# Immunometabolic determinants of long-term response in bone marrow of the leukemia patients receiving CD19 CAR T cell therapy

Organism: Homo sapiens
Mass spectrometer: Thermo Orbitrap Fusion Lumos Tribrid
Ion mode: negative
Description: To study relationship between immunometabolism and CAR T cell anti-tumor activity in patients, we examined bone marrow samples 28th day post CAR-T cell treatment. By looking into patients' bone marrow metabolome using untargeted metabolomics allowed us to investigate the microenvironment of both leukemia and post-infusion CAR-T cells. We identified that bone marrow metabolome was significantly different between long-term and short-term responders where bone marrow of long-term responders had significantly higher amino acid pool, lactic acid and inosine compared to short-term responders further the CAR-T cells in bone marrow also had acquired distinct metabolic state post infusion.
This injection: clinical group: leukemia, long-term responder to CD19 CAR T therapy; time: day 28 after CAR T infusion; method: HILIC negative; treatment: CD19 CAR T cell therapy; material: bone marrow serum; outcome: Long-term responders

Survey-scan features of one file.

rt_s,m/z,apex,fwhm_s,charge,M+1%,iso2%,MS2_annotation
56,325.1844,9.1e7,3,1,19,4,C18H29O3S-
56,339.2000,3.8e7,3,1,22,4,
56,89.0244,3.1e6,12,-,-,-,C3H5O3-
56,233.1548,1.5e6,2,1,17,-,
56,395.1899,1.3e7,2,1,23,-,
56,381.3739,5.8e6,2,-,-,-,
56,427.2162,5.2e6,3,1,22,-,
56,395.3896,4.7e6,2,-,-,-,
56,393.3740,3.9e6,2,-,-,-,
57,311.1688,1.0e8,3,1,19,4,C17H27O3S-
57,374.2450,5.8e6,2,-,-,-,
57,353.3427,4.9e6,3,-,-,-,
57,391.3585,2.9e6,2,1,28,-,
57,413.3429,2.7e6,2,-,-,-,
57,379.3583,1.8e6,2,-,-,-,
57,389.3426,1.5e6,2,-,-,-,
57,222.0485,3.7e8,3,1,11,-,C10H6F2N3O-
57,239.0597,1.9e8,2,-,-,-,C8H15O6S-
57,223.0283,1.6e8,2,-,-,-,
57,367.1585,1.6e8,3,1,21,3,
57,297.1530,5.0e7,2,1,17,4,C16H25O3S-
57,240.0597,2.6e7,2,1,8,6,
57,224.0280,2.0e7,2,1,10,-,
57,241.0565,1.9e7,2,-,-,-,
57,225.0251,1.6e7,2,-,-,-,
57,385.3114,6.0e6,2,-,-,-,
57,365.3426,5.5e6,2,-,-,-,
57,383.2957,4.7e6,2,-,-,-,
57,363.3271,2.8e6,2,-,-,-,
57,387.3272,2.4e6,2,-,-,-,
57,433.3691,1.8e6,4,1,29,-,
57,351.3270,1.7e6,2,-,-,-,
57,339.3271,1.6e6,2,1,25,-,
57,435.3848,1.4e6,4,-,-,-,
57,445.3538,1.4e6,2,-,-,-,
58,417.3225,1.1e8,2,1,24,4,
58,331.2643,5.0e7,2,1,24,-,
58,309.2800,4.5e7,2,1,23,-,
58,213.0492,1.8e7,3,1,11,-,C12H9N2S-
58,357.2800,1.7e7,2,1,27,-,
58,355.2644,1.5e7,2,1,25,-,
58,377.2004,1.3e7,2,1,19,-,
58,202.0423,1.3e7,2,-,-,-,
58,333.2801,7.2e6,2,-,-,-,
58,359.2958,5.8e6,2,-,-,-,
58,641.5729,3.8e6,2,-,-,-,
58,337.3114,3.6e6,3,-,-,-,
58,423.3848,3.6e6,3,1,31,-,
58,335.2957,3.3e6,2,-,-,-,
58,436.1053,3.2e6,2,-,-,-,
58,397.3324,2.9e6,2,1,36,-,
58,393.2779,2.9e6,3,1,19,30,
58,375.1848,2.5e6,4,-,-,-,
58,379.2163,1.6e6,3,-,-,-,
58,400.3071,1.4e6,3,-,-,-,
59,281.2483,9.0e8,3,1,20,2,
59,283.2638,1.6e8,2,1,19,2,
59,329.2487,9.3e7,2,1,22,-,C22H33O2-
59,305.2486,7.8e7,2,1,22,-,
59,307.2643,3.9e7,2,1,21,-,
59,415.3070,1.5e7,3,1,24,-,
59,411.3848,1.3e7,2,1,29,-,
59,639.5578,8.9e6,2,1,39,-,
59,295.2643,4.4e6,2,-,-,-,
59,421.3692,3.5e6,2,1,26,-,
59,613.5408,2.4e6,2,1,39,-,
59,70.3132,1.8e6,2,-,-,-,
59,407.3534,1.6e6,3,-,-,-,
59,425.4006,1.6e6,2,-,-,-,
59,178.2968,1.4e6,3,-,-,-,
59,70.3120,1.3e6,2,-,-,-,
59,279.2331,8.7e8,2,1,20,-,
59,303.2330,1.9e8,2,1,21,-,FA 20:4; C20H32O2 [M-H]-
59,327.2331,1.2e8,2,1,23,-,FA 22:6; C22H32O2 [M-H]-
59,389.2910,7.3e7,3,1,22,3,
59,369.1742,2.7e7,4,1,21,5,
59,301.2174,1.4e7,2,1,21,-,
59,397.3689,1.1e7,2,1,27,-,
59,611.5263,6.7e6,2,1,37,-,
59,609.5109,5.4e6,2,-,-,-,
59,409.3692,4.9e6,3,1,29,-,
59,637.5424,4.8e6,2,1,45,-,
59,267.2330,4.3e6,2,1,20,-,
59,269.2487,3.4e6,3,1,16,-,
59,339.2906,3.2e6,2,-,-,-,
59,413.2914,2.4e6,3,-,-,-,
59,365.2465,2.3e6,3,1,22,31,
59,282.2595,1.7e6,2,-,-,-,
59,635.5264,1.6e6,2,-,-,-,
59,395.3534,1.6e6,3,-,-,-,
60,255.2330,1.4e8,2,1,17,1,
60,277.2176,9.0e7,2,1,18,-,
60,253.2174,5.9e7,3,1,17,-,
60,441.3954,1.0e7,2,-,-,-,
60,251.0960,7.4e6,5,-,-,-,
60,397.2056,7.4e6,3,1,24,-,
60,439.3798,3.6e6,3,1,24,-,
60,275.2019,3.4e6,2,-,-,-,
60,311.2594,2.9e6,2,-,-,-,
60,431.3019,2.5e6,2,-,-,-,
